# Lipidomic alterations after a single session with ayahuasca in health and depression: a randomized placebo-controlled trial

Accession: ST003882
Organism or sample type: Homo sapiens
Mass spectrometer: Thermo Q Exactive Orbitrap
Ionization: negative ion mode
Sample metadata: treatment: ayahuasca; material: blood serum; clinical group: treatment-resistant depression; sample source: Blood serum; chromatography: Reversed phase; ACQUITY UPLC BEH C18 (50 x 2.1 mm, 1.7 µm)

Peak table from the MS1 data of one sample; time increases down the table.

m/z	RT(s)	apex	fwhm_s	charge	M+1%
357.192	571	1.4e5	19	-	-
200.174	571	1.4e5	14	-	-
333.155	571	1.2e5	24	-	-
482.297	571	1.1e5	6	-	-
644.357	571	1.1e5	6	-	-
141.011	572	2.4e5	13	-	-
369.301	572	1.3e5	7	-	-
301.980	572	1.3e5	22	-	-
245.103	572	1.2e5	9	-	-
623.562	572	9.7e4	7	-	-
192.139	572	9.1e4	7	-	-
743.294	573	1.0e5	12	-	-
681.302	573	9.8e4	8	-	-
217.013	574	3.5e5	4	-	-
141.012	574	2.0e5	7	-	-
378.985	574	1.5e5	25	-	-
301.166	574	1.4e5	25	-	-
283.155	574	1.1e5	4	-	-
203.983	575	2.1e5	43	-	-
287.912	575	1.3e5	10	-	-
112.002	575	1.1e5	7	-	-
162.020	576	1.3e5	33	-	-
389.182	576	1.3e5	36	-	-
209.969	576	1.2e5	7	-	-
538.306	576	9.5e4	4	-	-
213.113	576	9.1e4	6	-	-
217.090	576	1.7e5	12	-	-
270.252	576	1.4e5	5	-	-
269.013	576	1.3e5	30	-	-
547.296	576	1.2e5	6	-	-
346.879	576	1.1e5	13	-	-
457.245	576	9.8e4	5	-	-
159.103	576	9.6e4	6	-	-
149.010	576	8.9e4	15	-	-
267.233	576	8.3e4	9	-	-
407.265	577	1.5e5	9	-	-
673.348	577	1.2e5	15	-	-
264.946	578	1.5e5	29	-	-
490.873	578	1.4e5	14	-	-
558.302	578	1.5e5	36	-	-
134.865	578	1.2e5	9	-	-
387.330	578	1.2e5	28	-	-
363.043	578	1.1e5	13	-	-
315.181	578	9.8e4	4	-	-
141.011	579	2.3e5	17	-	-
294.179	579	1.2e5	10	-	-
156.005	579	1.1e5	6	-	-
358.946	579	1.1e5	6	-	-
526.332	579	1.0e5	7	-	-
317.197	580	1.3e5	13	-	-
815.628	580	1.2e5	8	-	-
437.276	580	1.2e5	11	-	-
363.202	580	1.2e5	10	-	-
392.905	580	1.1e5	6	-	-
221.999	580	1.0e5	23	-	-
471.281	581	1.9e5	12	-	-
313.931	581	2.7e5	49	-	-
693.246	581	1.3e5	4	-	-
361.187	581	1.3e5	11	-	-
194.928	581	1.3e5	22	-	-
178.124	581	1.1e5	17	-	-
415.197	581	1.1e5	13	-	-
217.013	582	3.5e5	9	-	-
229.144	582	1.3e5	24	-	-
158.989	582	9.6e4	9	-	-
275.026	582	9.3e4	12	-	-
357.156	582	8.5e4	7	-	-
353.929	582	7.5e4	5	-	-
621.299	583	2.5e5	81	-	-
778.587	583	1.7e5	4	-	-
375.294	583	1.4e5	11	-	-
633.327	583	1.3e5	9	-	-
375.203	583	1.2e5	6	-	-
209.004	583	1.2e5	16	-	-
213.015	583	1.2e5	11	-	-
387.166	583	1.1e5	7	-	-
301.130	583	1.0e5	10	-	-
350.948	583	1.0e5	7	-	-
373.223	583	9.4e4	6	-	-
224.993	584	1.8e5	21	-	-
532.981	584	1.4e5	10	-	-
830.592	584	1.4e5	30	-	-
194.989	584	1.3e5	19	-	-
178.044	584	1.2e5	10	-	-
312.899	584	8.7e4	4	-	-
209.934	584	8.5e4	3	-	-
173.082	584	1.2e5	26	-	-
245.997	584	1.1e5	6	-	-
276.943	584	9.3e4	5	-	-
303.181	584	7.2e4	9	-	-
353.343	585	2.3e5	48	-	-
209.969	585	1.7e5	25	-	-
157.036	585	8.4e4	8	-	-
116.080	585	8.0e4	6	-	-
169.929	586	4.2e5	30	-	-
459.260	586	1.5e5	14	-	-
568.353	586	1.3e5	7	-	-
637.306	586	1.2e5	9	-	-
149.061	586	1.1e5	12	-	-
545.015	586	1.1e5	13	-	-
768.316	586	1.1e5	9	-	-
494.899	586	1.1e5	12	-	-
227.092	586	1.0e5	7	-	-
267.233	586	8.4e4	5	-	-
241.181	587	1.4e5	9	-	-
562.289	587	1.2e5	6	-	-
408.870	587	1.1e5	15	-	-
192.139	587	1.0e5	13	-	-
226.145	587	1.0e5	15	-	-
216.004	587	9.6e4	9	-	-
503.286	587	8.6e4	7	-	-
137.027	587	3.5e5	4	-	-
457.999	587	1.3e5	37	-	-
159.103	587	1.3e5	11	-	-
767.286	587	1.0e5	8	-	-
255.124	587	9.6e4	9	-	-
283.156	587	8.7e4	8	-	-
341.196	588	1.5e5	12	-	-
169.017	588	1.3e5	30	-	-
285.207	588	1.2e5	15	-	-
659.549	588	1.2e5	14	-	-
465.335	589	1.8e5	11	-	-
229.045	589	1.3e5	17	-	-
361.012	589	1.3e5	25	-	-
187.134	589	1.2e5	6	-	-
168.030	589	1.1e5	9	-	-
246.994	589	1.1e5	8	-	-
359.208	589	1.0e5	7	-	-
127.076	589	9.7e4	9	-	-
303.145	589	8.6e4	7	-	-
141.023	589	2.4e5	17	-	-
445.257	589	1.0e5	6	-	-
457.245	589	1.0e5	6	-	-
116.929	589	8.1e4	12	-	-
314.916	590	1.2e5	33	-	-
392.905	590	1.2e5	7	-	-
461.240	590	8.0e4	6	-	-
200.174	591	1.4e5	11	-	-
224.023	591	1.1e5	8	-	-
597.349	591	1.1e5	18	-	-
213.015	591	1.0e5	4	-	-
313.239	591	1.0e5	14	-	-
285.135	591	9.9e4	7	-	-
361.223	591	9.6e4	5	-	-
686.569	592	1.7e5	7	-	-
178.095	592	1.1e5	15	-	-
593.317	592	1.1e5	19	-	-
148.970	592	8.9e4	8	-	-
345.156	592	1.0e5	11	-	-
563.540	592	9.1e4	4	-	-
358.946	593	1.4e5	8	-	-
375.203	593	1.2e5	13	-	-
261.134	593	8.5e4	4	-	-
216.917	594	1.6e5	16	-	-
309.032	594	1.1e5	12	-	-
315.181	594	1.1e5	8	-	-
278.001	594	1.0e5	5	-	-
255.124	594	1.1e5	8	-	-
516.935	594	9.5e4	8	-	-
235.954	595	2.5e5	51	-	-
619.567	595	1.8e5	11	-	-
733.549	595	1.3e5	9	-	-
257.052	595	9.0e4	9	-	-
413.220	595	8.6e4	7	-	-
301.202	595	8.2e4	8	-	-
684.598	596	1.3e5	15	-	-
389.182	596	1.1e5	11	-	-
484.265	596	8.0e4	4	-	-
633.326	597	1.7e5	7	-	-
364.889	597	1.5e5	33	-	-
327.254	597	1.3e5	20	-	-
221.067	597	1.1e5	17	-	-
225.113	597	9.5e4	7	-	-
227.093	597	7.8e4	7	-	-
537.389	598	2.1e5	23	-	-
637.306	598	1.7e5	11	-	-
239.129	598	1.7e5	57	-	-
563.283	598	1.6e5	10	-	-
603.307	598	1.5e5	11	-	-
375.293	598	1.5e5	8	-	-
301.129	598	1.1e5	6	-	-
314.915	599	1.3e5	7	-	-
304.964	599	1.3e5	9	-	-
474.854	599	1.2e5	4	-	-
169.017	599	1.2e5	11	-	-
186.114	599	1.1e5	11	-	-
243.160	599	1.0e5	7	-	-
141.012	600	2.0e5	12	-	-
844.606	600	1.1e5	4	-	-
653.584	600	2.4e5	6	-	-
437.276	600	1.7e5	14	-	-
379.252	600	1.2e5	17	-	-
209.067	600	1.1e5	25	-	-
192.139	601	1.5e5	6	-	-
245.103	601	1.3e5	12	-	-
158.127	602	3.2e5	82	-	-
194.928	602	1.2e5	7	-	-
270.252	602	1.1e5	24	-	-
461.240	602	1.0e5	10	-	-
229.044	602	9.3e4	5	-	-
